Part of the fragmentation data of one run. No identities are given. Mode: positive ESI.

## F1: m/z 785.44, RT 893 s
167.0702 [144], 169.1012 [293], 173.0598 [234], 175.0754 [132], 177.1122 [249], 179.1067 [424], 195.1016 [99], 197.1172 [686], 198.1207 [94], 209.1331 [93], 211.1482 [464], 221.1335 [174], 223.1487 [97], 225.1103 [93], 237.1284 [163], 239.1277 [316], 240.1301 [128], 241.1433 [999], 242.1469 [162], 255.1384 [128], 283.1711 [157], 783.4117 [110]

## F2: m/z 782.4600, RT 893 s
167.0706 [97], 169.1013 [53], 173.0598 [205], 175.0755 [112], 177.0909 [166], 177.1122 [170], 179.1067 [256], 189.0908 [64], 193.1224 [62], 195.0809 [83], 195.1016 [230], 197.1171 [445], 217.0860 [194], 219.1013 [65], 225.1103 [61], 239.1276 [999], 240.1313 [143], 241.1433 [712], 323.1623 [78], 367.2175 [53], 413.1953 [72], 718.4045 [56]

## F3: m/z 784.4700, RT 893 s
167.0703 [115], 169.1013 [226], 173.0598 [206], 175.0754 [116], 177.0910 [151], 177.1122 [205], 179.1066 [401], 195.0809 [74], 195.1016 [174], 197.1172 [642], 198.1208 [76], 211.1482 [311], 221.1339 [112], 237.1282 [118], 239.1269 [735], 240.1305 [133], 241.1432 [999], 242.1468 [156], 255.1383 [95], 283.1736 [123], 393.1904 [77], 782.4015 [170]

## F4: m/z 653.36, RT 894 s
151.1118 [250], 167.0706 [126], 169.1013 [305], 173.0598 [131], 175.0754 [92], 177.1123 [191], 179.1066 [406], 195.1015 [75], 197.1171 [791], 198.1207 [109], 211.1480 [468], 212.1516 [87], 221.1335 [96], 227.2005 [89], 237.1278 [88], 239.1274 [204], 240.1304 [107], 241.1433 [999], 242.1469 [195], 255.1380 [100], 283.1706 [101], 367.2118 [86]

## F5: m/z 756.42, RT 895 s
167.0703 [474], 169.1013 [364], 173.0598 [995], 175.0755 [437], 177.1122 [727], 179.1065 [320], 195.0806 [315], 197.1172 [354], 211.1483 [369], 239.1275 [603], 241.1429 [537], 255.1383 [527], 279.1763 [276], 295.1687 [495], 301.1432 [244], 323.1628 [830], 341.1755 [344], 367.1915 [356], 379.1759 [245], 395.1823 [261], 413.1955 [999], 414.1983 [257]

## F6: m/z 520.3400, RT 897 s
113.0600 [999], 114.0635 [74], 133.0860 [463], 149.0446 [65], 149.0592 [43], 151.1115 [50], 167.0551 [102], 167.0699 [118], 169.1007 [58], 173.0596 [84], 175.0755 [112], 177.1117 [104], 179.1065 [79], 195.1010 [54], 197.1169 [176], 211.1482 [97], 239.1267 [110], 241.1431 [147], 299.0615 [359], 300.0618 [113], 301.0594 [64], 344.9761 [84]

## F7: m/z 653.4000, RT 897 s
151.1118 [266], 153.0911 [65], 167.0704 [115], 169.1014 [207], 169.1224 [75], 173.0599 [163], 175.0758 [102], 177.1127 [172], 179.1067 [425], 195.1018 [85], 197.1172 [838], 198.1206 [124], 211.1481 [273], 221.1342 [71], 225.1120 [63], 227.2005 [131], 239.1277 [268], 240.1314 [128], 241.1434 [999], 242.1472 [156], 255.1380 [64], 367.2130 [83]

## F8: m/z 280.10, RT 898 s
69.0706 [25], 72.9378 [25], 83.0862 [23], 90.9482 [46], 97.1017 [24], 113.0601 [44], 118.9428 [174], 130.9792 [29], 136.9532 [156], 148.9909 [31], 149.0234 [806], 150.0267 [79], 158.9739 [92], 160.9895 [402], 161.9916 [27], 176.9846 [160], 177.0047 [39], 179.0001 [999], 180.0025 [68], 197.0109 [32], 219.0480 [27], 226.8934 [39]

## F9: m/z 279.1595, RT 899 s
57.0707 [168], 72.9378 [35], 90.9482 [87], 107.9508 [24], 113.0600 [43], 116.9636 [27], 118.9428 [355], 130.9792 [41], 131.9872 [24], 134.9580 [23], 136.9532 [418], 148.9907 [40], 149.0233 [999], 150.0265 [100], 158.9739 [104], 160.9894 [446], 161.9917 [26], 176.9846 [158], 177.0046 [39], 179.0000 [867], 180.0025 [57], 226.8933 [31]

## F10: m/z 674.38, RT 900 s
149.0597 [132], 153.0909 [132], 167.0705 [253], 169.1011 [152], 171.1169 [157], 173.0597 [403], 175.0755 [195], 177.1124 [380], 179.1066 [146], 197.0958 [288], 197.1167 [146], 211.1479 [157], 215.1064 [167], 217.0861 [228], 225.0905 [167], 227.2005 [999], 228.2037 [214], 239.1273 [383], 241.1425 [188], 285.1121 [291], 287.1268 [464], 367.2118 [188]

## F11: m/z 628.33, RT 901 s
133.0860 [999], 153.0912 [91], 167.0703 [179], 169.1007 [149], 173.0598 [304], 175.0757 [97], 177.1122 [257], 179.1067 [121], 195.0803 [84], 197.0957 [127], 197.1151 [129], 211.1482 [311], 227.2006 [102], 239.1056 [148], 239.1278 [135], 241.1221 [103], 241.1436 [126], 255.1367 [158], 285.1117 [319], 287.1273 [219], 327.1583 [185], 367.2106 [114]

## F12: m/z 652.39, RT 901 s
105.0339 [90], 113.0601 [999], 114.0633 [66], 121.1014 [29], 123.1169 [30], 133.0860 [221], 149.0963 [33], 151.1118 [78], 167.0706 [34], 169.1014 [44], 173.0597 [48], 175.0755 [45], 177.0910 [38], 177.1124 [38], 179.1067 [117], 195.1019 [57], 197.1172 [217], 211.1482 [76], 239.1272 [156], 240.1309 [35], 241.1434 [225], 242.1466 [33]

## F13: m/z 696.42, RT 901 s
149.0963 [101], 151.1119 [225], 167.0707 [88], 169.1014 [140], 169.1225 [63], 173.0599 [125], 175.0758 [115], 177.0911 [133], 177.1124 [115], 179.1068 [378], 195.1019 [202], 197.1174 [743], 198.1208 [94], 211.1483 [240], 219.1017 [61], 221.1339 [65], 237.1286 [62], 239.1275 [741], 240.1312 [141], 241.1434 [999], 242.1468 [151], 255.1383 [73]

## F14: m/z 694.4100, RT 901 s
149.0963 [118], 151.1119 [168], 153.0911 [52], 157.0863 [47], 167.0707 [77], 167.1068 [39], 169.1225 [48], 173.0600 [147], 175.0757 [125], 177.0912 [162], 177.1123 [99], 179.1068 [273], 189.0911 [49], 193.1224 [59], 195.1018 [281], 197.1174 [547], 217.0862 [136], 219.1018 [63], 239.1280 [999], 240.1314 [159], 241.1434 [759], 367.2126 [102]

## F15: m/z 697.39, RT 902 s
151.1119 [245], 167.0708 [102], 169.1015 [157], 173.0599 [150], 175.0759 [90], 177.1125 [129], 179.1068 [393], 195.1019 [79], 197.1174 [744], 198.1207 [106], 211.1484 [243], 221.1340 [62], 227.2007 [212], 237.1288 [69], 239.1268 [280], 240.1313 [140], 241.1434 [999], 242.1469 [178], 255.1386 [71], 283.1716 [61], 285.1122 [73], 367.2131 [62]

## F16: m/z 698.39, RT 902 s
151.1119 [254], 153.0912 [72], 167.0707 [136], 169.1014 [148], 169.1225 [68], 173.0600 [181], 175.0757 [101], 177.1124 [174], 179.1068 [420], 180.1101 [67], 197.1174 [760], 198.1208 [117], 211.1485 [196], 225.1108 [75], 227.2007 [315], 239.1282 [160], 241.1436 [999], 242.1470 [191], 283.1726 [67], 285.1119 [95], 367.2130 [71], 379.1754 [64]

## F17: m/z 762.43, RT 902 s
167.0706 [132], 169.1011 [149], 171.1168 [96], 173.0599 [223], 175.0758 [186], 177.1125 [243], 179.1066 [155], 195.0809 [94], 197.0966 [156], 197.1175 [181], 211.1484 [146], 219.1012 [104], 225.1123 [140], 227.2006 [999], 228.2041 [221], 239.1062 [96], 239.1280 [270], 241.1432 [320], 285.1114 [176], 287.1277 [219], 327.1590 [100], 367.2122 [162]

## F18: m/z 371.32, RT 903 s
89.0603 [93], 91.0580 [394], 111.0444 [28], 113.0601 [41], 129.0549 [53], 133.0862 [49], 167.0555 [42], 211.1485 [22], 266.9985 [32], 268.9776 [116], 269.9790 [28], 270.9756 [20], 285.0094 [999], 286.0096 [257], 287.0068 [156], 299.0614 [98], 300.0631 [26], 303.0193 [23], 355.0695 [133], 356.0707 [49], 357.0686 [30]

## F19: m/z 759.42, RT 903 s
167.0703 [298], 169.1010 [482], 173.0598 [642], 175.0755 [635], 177.1124 [527], 179.1066 [221], 195.0806 [260], 209.1327 [222], 211.1481 [999], 219.1012 [320], 227.2005 [987], 237.1280 [348], 239.1056 [328], 239.1277 [284], 241.1420 [256], 255.1380 [540], 283.1322 [297], 283.1707 [212], 285.1120 [623], 327.1590 [850], 328.1620 [188], 367.2135 [272]

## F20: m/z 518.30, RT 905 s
113.0601 [999], 114.0635 [57], 133.0860 [404], 149.0451 [70], 151.1117 [68], 167.0555 [92], 167.0703 [138], 173.0595 [132], 175.0754 [168], 177.0900 [44], 177.1127 [83], 179.1064 [89], 195.1017 [102], 197.1171 [229], 217.0862 [138], 219.1010 [38], 239.1275 [188], 241.1429 [150], 299.0616 [384], 300.0621 [90], 344.9755 [118], 359.0289 [50]

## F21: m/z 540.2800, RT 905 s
113.0600 [999], 114.0634 [69], 133.0860 [444], 151.1115 [54], 167.0702 [174], 169.1010 [54], 171.1379 [40], 173.0597 [182], 177.1124 [109], 179.1063 [61], 195.0799 [40], 197.0962 [55], 197.1170 [74], 199.1692 [50], 213.0904 [38], 239.1059 [123], 241.1212 [44], 241.1440 [40], 243.1016 [41], 285.1119 [265], 286.1160 [63], 287.1277 [81]

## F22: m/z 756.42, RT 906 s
105.0339 [162], 113.0601 [999], 114.0633 [62], 133.0860 [340], 149.0597 [29], 151.1117 [26], 153.0909 [39], 167.0705 [48], 169.1012 [37], 173.0598 [135], 175.0755 [58], 177.1122 [62], 179.1066 [32], 195.0806 [25], 197.1173 [33], 211.1481 [34], 239.1280 [47], 241.1425 [39], 255.1381 [40], 295.1688 [46], 323.1630 [44], 413.1950 [60]

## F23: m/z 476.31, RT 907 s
105.0339 [197], 106.0522 [47], 113.0600 [999], 114.0633 [68], 121.1014 [29], 133.0860 [473], 149.0596 [31], 151.1116 [41], 167.0703 [83], 169.1013 [41], 173.0597 [84], 175.0755 [122], 177.0910 [34], 177.1122 [89], 179.1065 [78], 195.1015 [44], 197.1170 [140], 211.1479 [31], 239.1275 [71], 241.1430 [73], 283.1325 [33], 285.1111 [31]

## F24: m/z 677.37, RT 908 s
149.0960 [146], 151.1116 [198], 153.0909 [95], 167.0705 [190], 169.1012 [78], 171.1167 [70], 173.0597 [180], 175.0756 [105], 176.0938 [63], 177.0908 [199], 177.1123 [196], 179.1066 [307], 193.1221 [86], 195.1016 [195], 197.1169 [357], 217.0857 [80], 225.1118 [79], 239.1275 [999], 240.1314 [163], 241.1432 [796], 289.1435 [139], 367.2146 [77]

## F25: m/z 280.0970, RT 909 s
57.0707 [174], 69.0706 [38], 72.9378 [36], 83.0862 [33], 90.9483 [79], 95.0860 [32], 97.1017 [32], 113.0600 [44], 118.9429 [369], 130.9792 [49], 136.9532 [383], 141.0004 [31], 148.9907 [41], 149.0233 [999], 150.0267 [106], 158.9739 [107], 160.9895 [398], 176.9847 [166], 179.0001 [808], 180.0025 [61], 219.0478 [33], 226.8934 [35]

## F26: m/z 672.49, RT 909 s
149.0595 [74], 167.0701 [87], 169.1011 [164], 173.0596 [197], 175.0753 [107], 177.1125 [158], 179.1067 [91], 195.0810 [126], 197.0960 [134], 197.1168 [82], 211.1479 [119], 215.1059 [76], 227.2002 [999], 228.2032 [134], 239.1055 [208], 239.1273 [135], 241.1208 [84], 241.1427 [111], 285.1118 [457], 286.1147 [97], 287.1268 [183], 367.2117 [120]

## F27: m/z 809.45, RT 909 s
113.0601 [999], 114.0633 [64], 121.1014 [49], 123.1170 [26], 133.0860 [290], 149.0961 [70], 151.1116 [47], 153.0910 [31], 167.0705 [41], 173.0597 [60], 175.0758 [24], 177.0908 [80], 177.1120 [59], 179.1066 [72], 193.1223 [39], 195.1015 [66], 197.1170 [77], 225.1106 [38], 239.1275 [419], 240.1311 [63], 241.1431 [159]

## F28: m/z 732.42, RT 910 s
105.0339 [172], 113.0600 [999], 114.0633 [64], 133.0860 [631], 153.0909 [44], 167.0705 [62], 169.1010 [170], 173.0597 [154], 175.0753 [46], 177.1122 [109], 209.1328 [55], 211.1480 [434], 212.1514 [71], 221.1331 [73], 223.1482 [48], 237.1277 [99], 239.1270 [44], 239.1448 [42], 255.1377 [238], 283.1694 [94], 327.1590 [176], 367.2113 [52]

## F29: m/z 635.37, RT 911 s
133.0860 [622], 149.0962 [129], 151.1117 [288], 153.0910 [85], 167.0705 [156], 169.1013 [64], 169.1224 [94], 173.0598 [264], 175.0755 [125], 176.0938 [54], 177.0908 [169], 177.1123 [166], 179.1066 [394], 193.1224 [63], 195.1016 [176], 197.1171 [532], 198.1212 [79], 225.1113 [146], 239.1276 [796], 240.1314 [142], 241.1432 [999], 242.1469 [149]

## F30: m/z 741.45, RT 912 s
157.0861 [49], 167.0706 [64], 169.1015 [56], 169.1222 [62], 173.0598 [151], 175.0756 [64], 177.0912 [111], 177.1125 [107], 179.1067 [361], 180.1101 [54], 193.1222 [52], 195.1019 [165], 196.1048 [69], 197.1173 [633], 198.1207 [94], 211.1482 [57], 227.2007 [69], 239.1275 [610], 240.1311 [338], 241.1434 [999], 242.1469 [160], 299.0615 [53]

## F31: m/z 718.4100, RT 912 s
151.1117 [88], 167.0707 [134], 169.1010 [135], 173.0599 [228], 175.0757 [114], 177.1125 [215], 179.1066 [141], 197.0966 [198], 197.1175 [202], 215.1069 [94], 217.0861 [89], 225.0912 [115], 225.1123 [124], 227.2006 [999], 228.2039 [207], 239.1063 [119], 239.1280 [213], 241.1221 [129], 241.1437 [335], 285.1118 [230], 287.1276 [185], 367.2123 [107]

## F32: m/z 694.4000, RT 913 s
149.0961 [107], 151.1117 [104], 153.0910 [27], 157.0860 [27], 167.0704 [37], 167.1064 [32], 169.1223 [37], 173.0597 [78], 175.0755 [48], 177.0910 [163], 177.1121 [39], 179.1068 [182], 193.1225 [55], 195.1016 [261], 196.1049 [33], 197.1172 [345], 217.0860 [39], 219.1016 [23], 221.1169 [22], 239.1276 [999], 240.1311 [143], 241.1433 [463]

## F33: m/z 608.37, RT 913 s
133.0860 [584], 149.0960 [122], 151.1117 [267], 167.0703 [93], 169.1012 [61], 169.1223 [92], 173.0597 [125], 175.0755 [148], 177.0908 [154], 177.1120 [149], 179.1066 [433], 195.1015 [306], 197.1171 [999], 198.1204 [120], 219.1014 [58], 239.1275 [857], 240.1312 [156], 241.1432 [998], 242.1468 [152], 285.1120 [69], 355.0697 [65], 367.2119 [73]

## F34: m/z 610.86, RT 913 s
133.0860 [999], 151.1117 [252], 153.0908 [111], 167.0702 [194], 169.1012 [138], 173.0597 [225], 176.0934 [107], 177.1129 [270], 179.1066 [415], 197.1171 [681], 198.1208 [146], 217.1222 [98], 225.1116 [96], 239.0951 [93], 239.1273 [263], 241.1433 [732], 242.1469 [187], 285.0094 [199], 285.1117 [116], 299.0612 [129], 355.0698 [206], 367.2110 [107]

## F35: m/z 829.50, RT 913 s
173.0598 [84], 175.0755 [31], 177.0910 [51], 177.1123 [59], 179.1067 [334], 180.1100 [50], 193.1224 [25], 195.0808 [20], 195.1017 [61], 196.1050 [21], 197.1173 [525], 198.1206 [71], 225.1111 [36], 239.1276 [272], 240.1313 [118], 241.1432 [999], 242.1466 [163], 285.1700 [33]

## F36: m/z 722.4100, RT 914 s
149.0961 [133], 151.1117 [79], 153.0912 [28], 157.0860 [29], 167.0704 [44], 167.1064 [38], 169.1218 [21], 173.0597 [96], 175.0754 [26], 177.0909 [175], 177.1121 [54], 179.1066 [115], 193.1224 [75], 195.1014 [155], 196.1050 [24], 197.1171 [149], 225.1110 [51], 239.1275 [999], 240.1309 [169], 241.1433 [384], 242.1469 [44]

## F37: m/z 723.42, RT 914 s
151.1117 [103], 153.0913 [27], 157.0860 [31], 167.0703 [62], 167.1068 [39], 169.1223 [31], 173.0598 [129], 175.0757 [35], 177.0909 [150], 177.1122 [61], 178.0941 [25], 179.1066 [150], 193.1221 [73], 195.1015 [165], 197.1171 [182], 198.1207 [22], 221.1172 [21], 225.1116 [79], 239.1275 [999], 240.1310 [204], 241.1433 [469], 242.1461 [68]

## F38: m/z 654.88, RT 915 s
105.0339 [83], 113.0600 [999], 114.0633 [86], 121.1014 [20], 123.1170 [34], 133.0860 [245], 151.1117 [84], 153.0909 [22], 167.0703 [35], 169.1011 [20], 169.1223 [27], 173.0596 [42], 175.0757 [20], 177.1132 [40], 179.1066 [129], 180.1100 [23], 197.1171 [200], 198.1206 [41], 227.2004 [44], 239.1269 [48], 241.1432 [207], 242.1466 [51]

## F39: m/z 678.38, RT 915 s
149.0962 [132], 151.1118 [131], 153.0911 [44], 157.0861 [27], 167.0705 [70], 167.1068 [38], 169.1014 [26], 169.1225 [33], 173.0598 [124], 175.0757 [36], 177.0910 [180], 177.1123 [75], 179.1067 [180], 193.1224 [77], 195.1017 [178], 196.1052 [28], 197.1172 [225], 225.1113 [78], 239.1277 [999], 240.1313 [173], 241.1434 [496], 242.1471 [65]

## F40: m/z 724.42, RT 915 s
151.1118 [237], 153.0910 [92], 157.0863 [48], 163.0753 [43], 167.0704 [132], 169.1224 [66], 173.0598 [252], 175.0758 [60], 177.0912 [117], 177.1125 [140], 179.1066 [322], 180.1100 [45], 193.1223 [73], 195.1019 [111], 197.1172 [364], 198.1209 [54], 225.1115 [140], 239.1277 [615], 240.1310 [314], 241.1434 [999], 242.1465 [166], 379.1737 [42]

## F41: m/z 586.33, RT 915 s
133.0860 [999], 153.0910 [86], 167.0704 [183], 169.1010 [116], 173.0597 [287], 175.0758 [87], 177.1120 [245], 179.1065 [100], 197.0957 [179], 197.1166 [110], 199.1691 [94], 215.1067 [141], 217.0862 [110], 225.0902 [124], 239.1272 [118], 241.1214 [105], 241.1433 [91], 243.1013 [95], 269.1165 [93], 285.1115 [205], 287.1274 [216], 367.2120 [120]

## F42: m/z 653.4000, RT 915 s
105.0339 [76], 113.0601 [999], 114.0633 [83], 123.1171 [37], 133.0860 [190], 151.1117 [100], 153.0910 [23], 167.0705 [27], 169.1224 [34], 173.0598 [42], 175.0755 [23], 177.0909 [25], 177.1123 [34], 179.1067 [165], 195.1017 [33], 197.1172 [290], 198.1206 [37], 227.2005 [31], 239.1274 [99], 240.1312 [47], 241.1433 [285], 242.1468 [48]

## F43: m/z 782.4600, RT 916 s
167.0702 [28], 167.1067 [33], 169.1222 [44], 173.0598 [64], 177.0909 [169], 177.1127 [39], 179.1066 [250], 193.1223 [52], 195.1016 [235], 196.1053 [25], 197.1172 [412], 239.1275 [999], 240.1310 [137], 241.1432 [733], 283.1534 [24], 285.1682 [22]

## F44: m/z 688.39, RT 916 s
153.0910 [164], 167.0705 [277], 169.1012 [401], 173.0598 [495], 175.0757 [144], 177.1129 [389], 179.1065 [162], 183.1170 [143], 197.1168 [140], 209.1322 [177], 211.1481 [999], 212.1514 [171], 221.1343 [182], 237.1278 [260], 239.1272 [205], 241.1426 [155], 255.1378 [816], 256.1421 [168], 283.1709 [287], 301.1435 [173], 327.1588 [518], 367.2125 [185]

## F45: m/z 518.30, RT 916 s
113.0600 [999], 114.0632 [73], 133.0859 [358], 149.0450 [95], 151.1119 [48], 167.0555 [136], 167.0703 [153], 173.0594 [189], 175.0751 [135], 177.1122 [79], 179.1062 [82], 195.1017 [81], 197.1170 [203], 217.0859 [93], 219.1004 [46], 239.0928 [44], 239.1272 [177], 241.1426 [151], 299.0612 [561], 300.0616 [134], 344.9766 [156], 359.0276 [60]

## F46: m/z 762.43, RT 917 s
167.0705 [323], 169.1014 [253], 173.0598 [434], 175.0756 [233], 177.0911 [168], 177.1124 [509], 179.1066 [330], 195.1017 [203], 197.0965 [342], 197.1174 [336], 215.1070 [217], 225.0910 [196], 225.1120 [492], 227.2005 [999], 228.2039 [217], 239.1275 [932], 241.1222 [201], 241.1432 [564], 269.1165 [167], 285.1116 [221], 287.1275 [368], 367.2120 [267]

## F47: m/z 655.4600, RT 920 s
151.1117 [342], 153.0910 [149], 167.0703 [280], 169.1011 [179], 173.0597 [377], 175.0757 [165], 176.0938 [119], 177.1138 [330], 179.1066 [503], 180.1097 [199], 197.0964 [196], 197.1171 [857], 198.1205 [352], 215.1070 [127], 219.1379 [181], 225.1118 [157], 227.2003 [569], 239.1272 [343], 241.1434 [999], 242.1467 [518], 281.1754 [125], 287.1268 [133]

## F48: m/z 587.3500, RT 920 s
133.0860 [999], 149.0960 [133], 165.0727 [114], 167.0704 [170], 169.1010 [123], 171.1168 [100], 173.0598 [192], 175.0757 [120], 176.0936 [135], 177.0909 [163], 177.1123 [264], 195.1016 [195], 197.0960 [204], 215.1069 [157], 217.0861 [93], 217.1219 [104], 225.0907 [161], 239.1275 [754], 243.1016 [109], 259.1323 [97], 269.1167 [111], 287.1272 [260]

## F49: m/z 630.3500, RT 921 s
133.0860 [999], 153.0912 [110], 165.0725 [124], 167.0704 [136], 169.1013 [135], 173.0597 [216], 175.0757 [102], 177.1120 [233], 179.1067 [122], 197.0961 [261], 197.1167 [112], 215.1066 [170], 225.0905 [194], 227.2003 [111], 239.1276 [120], 241.1221 [130], 241.1436 [156], 259.1325 [94], 269.1169 [121], 285.1122 [151], 287.1273 [284], 303.1587 [92]

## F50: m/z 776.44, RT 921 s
113.0601 [999], 114.0633 [63], 133.0860 [526], 153.0910 [50], 167.0705 [84], 169.1010 [144], 173.0598 [146], 175.0758 [59], 177.1125 [110], 179.1063 [57], 197.1177 [65], 209.1330 [55], 211.1481 [306], 212.1517 [51], 221.1339 [59], 237.1277 [98], 239.1286 [95], 241.1426 [79], 255.1378 [165], 283.1716 [81], 327.1594 [125], 367.2116 [118]

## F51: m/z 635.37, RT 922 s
133.0860 [221], 149.0961 [148], 151.1116 [119], 153.0908 [39], 167.0703 [43], 167.1068 [42], 169.1225 [34], 173.0598 [89], 175.0760 [34], 177.0904 [178], 177.1143 [40], 178.0941 [34], 179.1067 [167], 193.1224 [78], 195.1015 [202], 196.1048 [33], 197.1171 [198], 225.1113 [46], 239.1276 [999], 240.1310 [175], 241.1434 [415], 242.1469 [63]

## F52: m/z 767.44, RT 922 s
163.0754 [23], 167.0706 [77], 169.1013 [28], 169.1223 [53], 173.0598 [151], 175.0757 [36], 177.0909 [42], 177.1123 [84], 179.1067 [297], 180.1100 [41], 181.0863 [28], 195.0804 [29], 195.1014 [31], 197.1173 [378], 198.1207 [50], 225.1112 [82], 239.1276 [182], 240.1318 [35], 241.1433 [999], 242.1466 [162], 247.1114 [29], 367.2162 [23]

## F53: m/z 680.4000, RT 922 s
149.0596 [40], 149.0961 [52], 151.1117 [245], 152.1153 [34], 153.0912 [76], 167.0705 [86], 169.1226 [69], 173.0598 [170], 175.0758 [40], 177.0893 [54], 177.1134 [84], 179.1066 [358], 180.1100 [41], 181.0860 [60], 195.1017 [52], 197.1172 [398], 198.1207 [61], 225.1113 [120], 239.1277 [211], 240.1313 [115], 241.1433 [999], 242.1467 [176]

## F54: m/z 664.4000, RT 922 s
105.0339 [129], 113.0601 [999], 114.0632 [65], 133.0860 [305], 149.0598 [22], 151.1116 [22], 153.0909 [36], 167.0704 [43], 173.0598 [58], 175.0754 [25], 177.1123 [49], 179.1065 [31], 197.1172 [26], 219.1378 [26], 225.1108 [22], 239.1277 [34], 241.1424 [26]

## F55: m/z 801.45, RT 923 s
167.0706 [298], 169.1010 [331], 173.0598 [670], 175.0754 [283], 177.1123 [468], 195.0806 [252], 211.1483 [256], 239.1059 [232], 239.1277 [378], 241.1426 [324], 255.1382 [363], 275.1274 [238], 277.1577 [280], 293.1385 [274], 295.1693 [946], 296.1728 [240], 305.1523 [362], 323.1638 [681], 367.1874 [421], 395.1841 [586], 413.1955 [999], 414.1988 [322]

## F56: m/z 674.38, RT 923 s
167.0703 [235], 169.1012 [484], 171.1166 [209], 173.0596 [470], 175.0758 [188], 177.1125 [493], 179.1064 [209], 197.0959 [913], 197.1167 [286], 215.1066 [497], 225.0905 [672], 227.2003 [999], 228.2038 [194], 239.1272 [357], 241.1217 [346], 241.1433 [291], 243.1391 [195], 259.1323 [421], 269.1165 [396], 287.1272 [826], 288.1323 [182], 303.1592 [296]

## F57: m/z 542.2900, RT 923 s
113.0600 [999], 114.0634 [53], 133.0859 [524], 149.0596 [46], 165.0727 [49], 167.0703 [103], 169.1008 [110], 173.0596 [128], 175.0752 [46], 177.1124 [129], 197.0959 [164], 199.1687 [68], 215.1066 [142], 217.0859 [65], 225.0912 [149], 241.1222 [65], 243.1016 [53], 259.1325 [84], 269.1165 [85], 283.1754 [55], 285.1108 [58], 287.1274 [218]

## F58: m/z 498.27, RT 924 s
105.0339 [194], 106.0522 [49], 113.0600 [999], 114.0634 [60], 133.0860 [434], 143.0597 [35], 153.0905 [34], 167.0703 [97], 169.1009 [62], 171.1381 [43], 173.0595 [109], 177.1124 [61], 197.0963 [131], 199.1689 [66], 215.1065 [104], 217.0866 [47], 225.0916 [105], 239.1490 [73], 241.1223 [35], 259.1330 [60], 269.1168 [47], 287.1275 [140]

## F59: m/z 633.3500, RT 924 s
133.0860 [287], 149.0962 [143], 151.1117 [133], 153.0911 [31], 157.0860 [30], 167.0701 [41], 167.1067 [44], 173.0596 [53], 175.0755 [28], 177.0900 [169], 177.1146 [61], 179.1066 [163], 193.1221 [79], 195.1016 [230], 196.1054 [30], 197.0968 [42], 197.1169 [220], 219.1382 [36], 239.1276 [999], 240.1308 [161], 241.1433 [404], 287.1276 [31]

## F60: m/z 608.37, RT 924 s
133.0860 [195], 149.0960 [115], 151.1117 [128], 157.0860 [31], 167.0704 [34], 167.1067 [48], 169.1225 [44], 173.0598 [43], 175.0754 [47], 177.0909 [181], 177.1122 [45], 179.1066 [218], 193.1223 [51], 195.1015 [377], 196.1051 [61], 197.1172 [478], 198.1204 [73], 239.1275 [999], 240.1310 [203], 241.1433 [535], 242.1468 [77], 355.0680 [30]

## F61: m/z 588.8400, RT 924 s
133.0860 [670], 149.0960 [160], 151.1116 [74], 167.0701 [80], 169.1016 [83], 173.0596 [87], 175.0760 [74], 177.0897 [188], 177.1137 [148], 179.1065 [109], 195.1014 [290], 197.0966 [128], 197.1177 [138], 215.1067 [92], 219.1380 [84], 225.0915 [109], 239.1275 [999], 240.1309 [147], 241.1438 [208], 259.1330 [68], 269.1170 [65], 287.1270 [116]

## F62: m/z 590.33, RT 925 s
123.1168 [60], 133.0860 [491], 149.0961 [139], 151.1116 [139], 153.0909 [53], 167.0703 [74], 167.1064 [50], 173.0596 [134], 175.0753 [54], 176.0929 [42], 177.0908 [198], 177.1123 [113], 179.1065 [173], 193.1224 [77], 195.1016 [239], 197.1171 [247], 219.1373 [86], 225.1110 [78], 239.1275 [999], 240.1311 [144], 241.1436 [335], 281.1740 [46]

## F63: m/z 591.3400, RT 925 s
123.1171 [73], 133.0861 [518], 149.0961 [142], 151.1118 [148], 153.0911 [76], 165.0729 [116], 167.0702 [131], 173.0598 [170], 177.0909 [229], 177.1124 [110], 179.1067 [211], 193.1222 [74], 195.1017 [261], 197.1172 [313], 219.1380 [71], 225.1116 [94], 239.1277 [999], 240.1312 [188], 241.1435 [400], 242.1469 [65], 281.1744 [57], 285.0098 [72]

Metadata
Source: Theonella swinhoei
Acquired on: Q Exactive
Preparation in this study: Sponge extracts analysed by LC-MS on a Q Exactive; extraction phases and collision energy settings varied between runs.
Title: Theonella swinhoei (white chemotype)
Accession: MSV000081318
